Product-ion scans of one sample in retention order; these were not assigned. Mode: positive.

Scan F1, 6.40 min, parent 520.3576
dominant (above 50% of base peak): 184.074
major (20-50%): 95.092, 185.079, 263.225, 267.129, 324.933, 332.261, 333.205, 383.125, 383.168

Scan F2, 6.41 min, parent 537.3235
dominant (above 50% of base peak): 104.108, 242.282, 243.290, 279.115, 308.010, 317.143, 365.948, 376.234, 378.140, 383.169

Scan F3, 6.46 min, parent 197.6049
dominant (above 50% of base peak): 174.972
major (20-50%): 103.057, 129.067, 148.062, 159.073, 164.984, 167.030, 174.087, 177.087, 186.097

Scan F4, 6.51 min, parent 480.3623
dominant (above 50% of base peak): 104.106
major (20-50%): 119.088, 135.050, 145.069, 172.983, 184.072, 206.124, 233.063, 262.159, 477.302

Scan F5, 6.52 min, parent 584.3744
dominant (above 50% of base peak): 242.282, 317.216, 525.286, 526.272, 581.372
major (20-50%): 135.097, 267.200, 321.246, 483.203, 544.370

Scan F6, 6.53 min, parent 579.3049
dominant (above 50% of base peak): 353.260
major (20-50%): 225.173, 233.082, 234.131, 271.135, 301.136, 354.271, 447.105, 525.288, 577.401

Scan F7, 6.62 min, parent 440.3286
dominant (above 50% of base peak): 98.982, 266.284, 267.288, 284.291, 438.788
major (20-50%): 202.121, 385.092, 406.293, 407.303, 438.300

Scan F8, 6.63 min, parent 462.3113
dominant (above 50% of base peak): 419.253
major (20-50%): 401.244, 420.255
minor (5-20%): 121.076, 146.998, 158.043, 286.196, 296.153, 316.242, 339.290

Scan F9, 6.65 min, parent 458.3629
dominant (above 50% of base peak): 174.076, 286.201, 342.262
major (20-50%): 230.139, 287.208, 288.203, 343.269, 346.219, 417.232, 419.248

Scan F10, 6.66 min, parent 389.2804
dominant (above 50% of base peak): 92.058, 96.047, 153.142, 190.961, 196.984, 231.026, 276.147, 281.227, 300.902, 343.058

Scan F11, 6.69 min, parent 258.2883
dominant (above 50% of base peak): 118.920, 136.929, 139.028, 154.942, 184.071
major (20-50%): 99.043, 117.064, 132.083, 135.069, 198.916

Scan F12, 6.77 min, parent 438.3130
dominant (above 50% of base peak): 266.283
minor (5-20%): 59.946, 97.988, 142.055, 155.011, 197.169, 267.287, 284.294, 315.157, 385.174

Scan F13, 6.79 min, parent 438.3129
dominant (above 50% of base peak): 266.285
major (20-50%): 168.065, 184.070, 220.078, 267.286, 270.179, 279.091, 284.294, 285.299, 402.298

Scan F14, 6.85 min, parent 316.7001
dominant (above 50% of base peak): 59.017, 136.926, 141.073, 185.131, 230.114, 262.163, 315.189
major (20-50%): 167.044, 219.123, 251.166

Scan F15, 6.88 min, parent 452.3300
dominant (above 50% of base peak): 280.299
minor (5-20%): 98.983, 121.066, 165.091, 177.139, 204.133, 275.126, 298.310, 313.203, 423.706

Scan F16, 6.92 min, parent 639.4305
dominant (above 50% of base peak): 193.117, 198.112, 246.198, 256.289, 330.162, 365.131, 433.165, 508.785, 544.187, 577.178

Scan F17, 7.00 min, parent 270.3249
dominant (above 50% of base peak): 99.042
major (20-50%): 109.064, 118.919, 133.039, 133.106, 136.087, 136.122, 154.943, 184.096, 232.991

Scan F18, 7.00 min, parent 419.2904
dominant (above 50% of base peak): 126.087, 127.039, 133.108, 146.982, 198.075, 208.097, 233.070, 346.236, 355.309, 357.198

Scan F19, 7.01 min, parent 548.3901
dominant (above 50% of base peak): 184.073
major (20-50%): 104.107, 133.087, 174.109, 270.316, 293.175
minor (5-20%): 279.156, 488.296, 546.392, 548.387

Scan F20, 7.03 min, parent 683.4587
dominant (above 50% of base peak): 153.165, 211.069, 229.054, 263.124, 318.228, 334.261, 358.185, 368.240, 403.281, 639.301

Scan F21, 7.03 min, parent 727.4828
dominant (above 50% of base peak): 277.190, 325.128, 332.226, 377.253, 386.172, 392.313, 419.175, 460.301, 462.274, 564.779

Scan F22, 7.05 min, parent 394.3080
dominant (above 50% of base peak): 107.086, 109.100, 138.021, 184.071, 281.271, 304.262, 334.217, 347.878, 364.289
major (20-50%): 119.086

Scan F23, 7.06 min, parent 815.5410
dominant (above 50% of base peak): 225.108, 380.206, 394.239, 419.228, 471.253, 482.361, 506.224, 533.610, 542.312, 813.077

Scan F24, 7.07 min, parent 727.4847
dominant (above 50% of base peak): 460.288
major (20-50%): 171.064, 198.972, 219.160, 272.323, 376.331, 404.116, 460.304, 460.311, 643.588

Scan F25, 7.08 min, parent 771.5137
dominant (above 50% of base peak): 287.300, 305.215, 334.165, 345.132, 361.264, 500.101, 517.341, 664.867, 713.357, 767.487

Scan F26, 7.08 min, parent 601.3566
dominant (above 50% of base peak): 341.304
major (20-50%): 301.144, 342.307
minor (5-20%): 151.144, 155.012, 181.823, 244.990, 288.175, 335.132, 506.334

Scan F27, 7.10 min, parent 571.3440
dominant (above 50% of base peak): 293.171, 301.141
minor (5-20%): 104.109, 184.074, 270.314, 286.312, 294.177, 302.143, 303.153, 445.265

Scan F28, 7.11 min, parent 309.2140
dominant (above 50% of base peak): 162.948
major (20-50%): 107.053, 133.097, 139.035, 161.098, 184.020, 207.175, 210.971, 218.869, 234.046

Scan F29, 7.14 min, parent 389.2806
dominant (above 50% of base peak): 95.084, 107.086, 148.072, 149.019, 169.120, 207.097, 237.123, 297.150, 331.203, 387.212

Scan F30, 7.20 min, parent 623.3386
dominant (above 50% of base peak): 270.316, 283.017, 293.162, 349.177, 443.254
major (20-50%): 265.004, 341.301, 350.185, 350.239, 444.257

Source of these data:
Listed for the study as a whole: Acropora, Porites
MS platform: maXis
Preparation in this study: Tissue discs extracted in 70% methanol/30% water; Bruker maXis qTOF, water-acetonitrile gradient with 0.1% formic acid, 0.5 ml/min, positive mode data-dependent MS/MS.
Method: maXis qTOF positive mode
Transect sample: D
Material: coral or algae tissue disc
Extract: 70% methanol
Setting: Vostok island
Project: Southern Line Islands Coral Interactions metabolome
